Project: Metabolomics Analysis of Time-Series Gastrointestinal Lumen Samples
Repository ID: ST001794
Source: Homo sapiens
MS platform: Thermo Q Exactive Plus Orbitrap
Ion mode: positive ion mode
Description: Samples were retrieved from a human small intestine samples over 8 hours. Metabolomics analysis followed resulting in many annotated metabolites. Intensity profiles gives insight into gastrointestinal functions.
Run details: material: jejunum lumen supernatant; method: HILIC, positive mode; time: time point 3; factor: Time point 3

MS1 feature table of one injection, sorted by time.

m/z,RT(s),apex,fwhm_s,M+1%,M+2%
119.086,332,6.3e5,3,-,-
517.548,332,5.8e5,3,-,-
129.581,332,5.1e5,3,-,-
120.574,332,5.0e5,3,-,-
500.508,332,4.7e5,3,-,-
63.147,332,4.3e5,2,-,-
133.102,332,4.2e5,2,-,-
115.054,332,4.2e5,2,-,-
116.319,332,4.1e5,3,-,-
499.321,332,3.9e5,3,-,-
79.054,332,3.7e5,1,-,-
147.117,332,3.2e5,1,-,-
116.322,332,3.0e5,3,-,-
117.070,332,3.0e5,2,-,-
131.086,332,2.9e5,2,-,-
95.086,332,2.9e5,2,-,-
125.074,332,1.6e6,3,-,-
570.356,332,1.4e6,3,42,-
105.070,332,1.1e6,3,-,-
125.077,332,1.0e6,3,-,-
558.359,332,5.7e5,4,22,-
125.325,332,5.0e5,2,-,-
125.327,332,3.6e5,2,-,-
129.584,332,3.4e5,2,-,-
159.117,332,3.1e5,2,-,-
339.269,332,3.0e5,2,-,-
60.482,333,1.7e6,2,-,-
60.592,333,1.1e6,2,-,-
60.705,333,5.2e5,2,-,-
136.334,333,4.1e5,2,-,-
536.372,333,4.1e5,2,-,-
136.083,333,1.3e6,2,-,-
136.086,333,8.5e5,2,-,-
131.090,333,8.3e5,2,-,-
131.094,333,5.4e5,2,-,-
498.289,334,1.0e6,2,30,-
60.705,334,8.1e5,2,-,-
515.316,334,4.5e5,3,-,-
166.073,334,2.4e5,2,-,-
741.278,335,2.0e6,3,40,-
130.590,335,1.9e6,2,-,-
580.410,335,1.7e6,2,25,-
313.155,335,9.0e5,4,-,-
130.837,335,8.2e5,2,-,-
60.257,335,7.5e5,2,-,-
130.841,335,5.1e5,2,-,-
60.258,335,3.4e5,2,-,-
92.037,335,2.3e5,3,-,-
448.307,335,1.9e6,3,35,-
77.039,335,1.7e6,5,-,-
430.296,335,1.1e6,2,-,-
461.350,335,5.8e5,2,-,-
127.587,335,3.9e5,2,-,-
457.340,335,3.3e5,3,-,-
219.048,336,5.3e5,3,-,-
416.302,336,4.6e5,3,-,-
130.086,336,2.5e6,2,-,-
578.394,336,2.3e6,2,41,-
130.334,336,1.2e6,2,-,-
520.559,336,1.1e6,2,-,-
130.337,336,7.3e5,2,-,-
502.333,336,3.2e5,2,-,-
184.074,337,1.8e6,3,-,-
125.000,337,1.1e6,3,-,-
60.045,337,1.1e6,19,-,-
573.358,337,5.3e5,2,-,-
124.333,337,2.6e6,3,-,-
496.127,337,1.5e6,3,-,-
124.336,337,1.5e6,2,-,-
478.330,337,7.4e5,3,-,-
479.334,337,7.2e5,2,-,-
98.984,337,6.9e5,4,-,-
499.410,337,6.5e5,2,-,-
493.299,337,5.8e5,2,-,-
304.178,337,5.7e5,5,-,-
124.584,337,3.0e5,2,-,-
436.198,338,6.7e5,2,-,-
503.315,338,5.0e5,2,-,-
86.097,338,4.1e5,4,-,-
534.297,338,3.6e5,2,-,-
358.271,338,3.6e5,4,-,-
437.350,339,2.2e6,2,28,-
77.039,339,1.7e6,3,-,-
123.579,339,6.4e5,2,-,-
516.307,339,6.2e5,2,26,-
123.582,339,3.8e5,2,-,-
457.340,339,3.1e5,2,-,-
195.158,339,2.5e5,37,-,-
63.929,339,9.2e5,2,-,-
515.316,339,7.4e5,3,-,-
596.354,339,7.2e5,5,-,-
143.841,339,3.4e5,2,-,-
64.040,339,2.6e5,2,-,-
480.279,339,2.4e5,3,-,-
603.406,340,1.4e6,2,37,-
492.310,340,1.4e6,3,31,-
443.324,340,1.1e6,2,27,-
376.228,340,7.7e5,3,-,-
593.335,340,6.7e5,5,36,-
480.310,340,6.5e5,2,-,-
